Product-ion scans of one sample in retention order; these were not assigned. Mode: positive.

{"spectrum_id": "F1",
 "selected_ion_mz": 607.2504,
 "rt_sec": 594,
 "masses": [227.130, 240.831, 265.148, 307.220, 314.827, 396.206, 443.127, 446.204, 474.176, 475.200, 475.261, 519.198, 519.241, 547.229, 548.232, 579.263, 580.261, 607.252],
 "heights": [96, 67, 67, 72, 68, 102, 71, 98, 70, 72, 68, 96, 197, 144, 164, 275, 85, 999]}

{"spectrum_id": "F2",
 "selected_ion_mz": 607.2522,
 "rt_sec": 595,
 "masses": [265.057, 321.252, 333.170, 355.217, 369.883, 421.194, 431.176, 456.324, 499.357, 519.230, 520.249, 547.231, 548.244, 579.252, 580.260, 581.252, 598.330, 607.250],
 "heights": [45, 45, 52, 44, 52, 51, 55, 46, 44, 106, 94, 134, 104, 99, 97, 44, 56, 999]}

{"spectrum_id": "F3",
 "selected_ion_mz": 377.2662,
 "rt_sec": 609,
 "masses": [98.973, 112.991, 131.002, 133.104, 134.997, 143.014, 149.128, 206.120, 264.240, 319.194, 320.196, 321.210, 337.204, 338.137, 338.210, 339.214, 341.192, 377.264],
 "heights": [47, 43, 129, 47, 55, 33, 34, 43, 40, 218, 163, 55, 220, 44, 132, 41, 40, 999]}

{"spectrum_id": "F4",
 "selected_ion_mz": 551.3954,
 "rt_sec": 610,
 "masses": [131.001, 137.131, 149.011, 197.118, 206.124, 223.049, 243.142, 263.235, 319.194, 320.200, 337.204, 337.273, 338.206, 355.213, 374.256, 374.758, 375.260, 393.234],
 "heights": [474, 63, 112, 449, 172, 57, 247, 130, 475, 216, 623, 214, 148, 62, 999, 600, 108, 114]}

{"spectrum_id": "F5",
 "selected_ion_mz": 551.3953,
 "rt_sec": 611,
 "masses": [93.070, 131.001, 197.118, 206.124, 223.050, 243.142, 263.239, 319.195, 320.198, 337.204, 337.272, 338.206, 338.275, 355.219, 374.257, 374.757, 375.260, 394.235],
 "heights": [65, 436, 482, 179, 80, 161, 102, 692, 176, 741, 68, 189, 66, 67, 999, 470, 237, 99]}

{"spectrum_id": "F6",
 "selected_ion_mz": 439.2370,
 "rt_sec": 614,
 "masses": [119.088, 132.101, 194.998, 203.184, 210.973, 234.099, 246.979, 299.192, 319.193, 320.195, 337.204, 338.206, 339.214, 349.213, 350.217, 355.207, 356.236, 409.194],
 "heights": [64, 57, 60, 76, 56, 60, 57, 58, 873, 135, 999, 167, 56, 65, 58, 100, 56, 66]}

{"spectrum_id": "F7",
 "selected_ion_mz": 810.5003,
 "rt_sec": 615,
 "masses": [184.074, 257.073, 275.200, 319.191, 337.201, 338.215, 355.209, 357.224, 393.231, 394.233, 456.227, 457.230, 563.675, 628.115, 631.672, 643.825, 741.448, 810.496],
 "heights": [292, 138, 171, 500, 422, 223, 221, 138, 510, 171, 999, 246, 154, 152, 142, 136, 140, 136]}

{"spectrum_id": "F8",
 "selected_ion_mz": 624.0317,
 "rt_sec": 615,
 "masses": [477.988, 540.005, 558.016, 622.029],
 "heights": [49, 155, 50, 999]}

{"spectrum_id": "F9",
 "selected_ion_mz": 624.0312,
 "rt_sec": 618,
 "masses": [477.987, 540.006, 558.014, 622.029],
 "heights": [44, 136, 48, 999]}

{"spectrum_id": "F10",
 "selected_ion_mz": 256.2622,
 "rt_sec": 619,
 "masses": [88.075, 91.054, 95.084, 97.017, 116.110, 116.974, 121.102, 128.984, 131.001, 135.115, 140.894, 147.123, 152.029, 160.104, 172.166, 198.979, 223.099, 256.264],
 "heights": [74, 77, 81, 82, 144, 79, 78, 78, 113, 77, 101, 74, 96, 74, 78, 77, 77, 999]}

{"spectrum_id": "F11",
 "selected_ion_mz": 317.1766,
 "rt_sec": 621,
 "masses": [97.967, 110.974, 112.990, 131.079, 136.130, 147.000, 148.051, 151.189, 153.018, 169.052, 189.058, 205.066, 209.081, 227.096, 231.095, 233.105, 254.158, 317.176],
 "heights": [101, 191, 90, 92, 103, 78, 75, 74, 88, 75, 82, 95, 82, 100, 82, 74, 75, 999]}

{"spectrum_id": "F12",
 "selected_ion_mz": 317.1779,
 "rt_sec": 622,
 "masses": [95.086, 97.965, 110.975, 119.013, 124.990, 128.987, 131.083, 167.038, 172.034, 179.069, 186.056, 190.050, 205.046, 211.100, 239.090, 245.100, 315.166, 317.177],
 "heights": [75, 151, 80, 70, 84, 79, 75, 108, 107, 83, 68, 76, 80, 79, 75, 66, 161, 999]}

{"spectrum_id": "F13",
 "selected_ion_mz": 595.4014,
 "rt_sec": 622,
 "masses": [317.178, 318.181, 335.188, 336.191],
 "heights": [999, 152, 418, 76]}

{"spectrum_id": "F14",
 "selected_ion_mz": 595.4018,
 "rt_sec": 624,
 "masses": [317.178, 318.181, 335.188, 336.194],
 "heights": [999, 272, 410, 150]}

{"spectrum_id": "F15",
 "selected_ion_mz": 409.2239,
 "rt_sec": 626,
 "masses": [107.025, 128.979, 141.964, 193.038, 195.110, 218.127, 221.029, 235.160, 246.070, 293.287, 299.206, 317.179, 318.095, 318.180, 326.207, 335.187, 336.191, 367.365],
 "heights": [81, 94, 81, 82, 82, 76, 78, 78, 78, 83, 90, 999, 77, 419, 81, 393, 164, 79]}

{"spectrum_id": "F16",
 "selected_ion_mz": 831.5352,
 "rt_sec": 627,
 "masses": [110.056, 110.073, 184.069, 211.129, 213.074, 395.213, 422.481, 433.217, 490.190, 496.715, 561.117, 561.188, 567.537, 631.322, 632.968, 664.880, 732.712, 831.540],
 "heights": [66, 72, 175, 67, 65, 70, 66, 69, 74, 66, 76, 76, 74, 84, 67, 70, 70, 999]}

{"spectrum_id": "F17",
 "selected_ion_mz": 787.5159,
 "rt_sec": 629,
 "masses": [115.077, 169.042, 184.072, 196.982, 296.184, 317.189, 333.160, 335.192, 341.192, 442.261, 454.168, 455.747, 532.314, 545.058, 546.174, 552.696, 785.977, 787.513],
 "heights": [39, 42, 335, 40, 38, 77, 49, 56, 38, 40, 38, 43, 40, 40, 38, 40, 44, 999]}

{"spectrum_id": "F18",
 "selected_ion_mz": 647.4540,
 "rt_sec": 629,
 "masses": [133.172, 144.085, 152.150, 229.072, 304.986, 307.194, 317.177, 318.179, 319.179, 322.126, 335.186, 336.199, 354.660, 379.030, 397.344, 450.988, 532.879, 647.450],
 "heights": [110, 110, 109, 112, 107, 112, 999, 279, 168, 127, 260, 127, 109, 114, 107, 114, 114, 237]}

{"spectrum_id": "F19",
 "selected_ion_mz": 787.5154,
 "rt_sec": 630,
 "masses": [137.135, 159.088, 184.072, 224.146, 247.176, 277.997, 288.758, 471.163, 509.706, 516.753, 553.782, 609.024, 611.192, 635.343, 639.977, 740.587, 774.348, 787.518],
 "heights": [54, 56, 283, 50, 50, 50, 62, 51, 59, 53, 54, 52, 79, 52, 60, 57, 54, 999]}

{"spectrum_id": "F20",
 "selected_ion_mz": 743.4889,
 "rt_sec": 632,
 "masses": [184.073, 317.177, 352.276, 378.327, 387.656, 401.277, 438.968, 477.794, 482.692, 485.275, 516.703, 523.188, 537.234, 551.802, 557.628, 558.392, 558.832, 743.487],
 "heights": [54, 38, 36, 43, 38, 37, 37, 42, 40, 38, 38, 39, 45, 43, 40, 37, 44, 999]}

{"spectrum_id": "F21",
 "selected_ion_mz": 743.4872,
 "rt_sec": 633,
 "masses": [144.070, 178.098, 184.074, 273.078, 360.274, 368.227, 452.506, 458.103, 476.503, 493.853, 494.070, 540.958, 557.309, 562.187, 612.964, 659.400, 731.370, 743.488],
 "heights": [63, 54, 107, 56, 52, 56, 51, 50, 59, 53, 55, 50, 53, 56, 54, 53, 59, 999]}

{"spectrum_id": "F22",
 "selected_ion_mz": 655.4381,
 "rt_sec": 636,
 "masses": [144.075, 149.014, 198.143, 231.116, 260.090, 375.188, 405.703, 422.689, 429.208, 497.118, 583.873, 586.130, 588.300, 622.026, 653.417, 653.435, 653.448, 655.438],
 "heights": [46, 52, 49, 44, 45, 59, 45, 61, 51, 49, 46, 49, 46, 58, 67, 54, 49, 999]}

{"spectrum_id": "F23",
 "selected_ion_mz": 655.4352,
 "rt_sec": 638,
 "masses": [133.086, 161.093, 263.075, 301.085, 315.806, 337.192, 341.178, 342.907, 378.343, 387.089, 396.070, 399.103, 455.080, 516.617, 622.041, 653.385, 653.438, 655.435],
 "heights": [48, 52, 51, 50, 50, 58, 98, 56, 60, 50, 56, 53, 56, 53, 53, 66, 53, 999]}

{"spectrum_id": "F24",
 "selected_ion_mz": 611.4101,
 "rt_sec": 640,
 "masses": [301.002, 341.175, 342.053, 349.027, 387.163, 394.236, 402.079, 531.260, 550.259, 559.248, 560.235, 577.249, 591.274, 592.254, 593.264, 594.306, 609.268, 611.410],
 "heights": [56, 72, 56, 63, 51, 52, 57, 57, 61, 70, 53, 76, 72, 68, 56, 53, 237, 999]}

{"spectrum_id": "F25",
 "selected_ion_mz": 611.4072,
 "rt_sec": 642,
 "masses": [138.137, 184.073, 185.019, 241.935, 293.171, 301.935, 319.190, 404.809, 484.176, 513.555, 531.225, 531.350, 532.241, 539.241, 550.264, 591.253, 609.264, 611.409],
 "heights": [105, 99, 104, 95, 95, 92, 135, 98, 102, 95, 104, 98, 137, 121, 109, 140, 252, 999]}

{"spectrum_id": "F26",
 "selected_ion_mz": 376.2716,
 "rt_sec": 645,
 "masses": [98.973, 112.027, 132.005, 135.115, 137.128, 172.041, 223.050, 244.148, 263.194, 293.178, 293.941, 319.195, 321.203, 322.217, 337.202, 339.219, 351.190, 357.228],
 "heights": [118, 161, 161, 116, 113, 123, 166, 184, 139, 235, 120, 167, 450, 253, 131, 999, 120, 217]}

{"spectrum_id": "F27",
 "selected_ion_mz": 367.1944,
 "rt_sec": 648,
 "masses": [95.030, 119.017, 151.003, 161.136, 194.115, 203.110, 204.049, 209.046, 226.111, 234.081, 255.093, 277.115, 281.178, 281.963, 309.291, 324.330, 359.222, 367.195],
 "heights": [76, 123, 82, 122, 85, 107, 119, 87, 76, 76, 103, 106, 113, 98, 90, 93, 78, 999]}

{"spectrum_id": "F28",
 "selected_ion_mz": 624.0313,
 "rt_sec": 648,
 "masses": [477.987, 540.007, 622.029, 624.033],
 "heights": [57, 140, 999, 41]}

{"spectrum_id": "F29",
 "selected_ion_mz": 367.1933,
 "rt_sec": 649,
 "masses": [97.968, 98.973, 119.016, 133.036, 145.051, 191.038, 196.081, 204.081, 210.050, 211.060, 215.177, 237.073, 259.094, 299.190, 321.198, 329.247, 337.203, 367.192],
 "heights": [126, 90, 122, 78, 85, 116, 84, 100, 100, 79, 84, 187, 81, 104, 78, 78, 161, 999]}

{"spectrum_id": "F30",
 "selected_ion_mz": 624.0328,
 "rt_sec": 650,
 "masses": [477.988, 540.006, 558.017, 622.029],
 "heights": [47, 116, 43, 999]}

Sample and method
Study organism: Mus musculus
Mass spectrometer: maXis
Preparation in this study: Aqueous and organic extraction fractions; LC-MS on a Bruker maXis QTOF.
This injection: extract: aqueous; material: chow diet
Project: Mouse dataset
Repository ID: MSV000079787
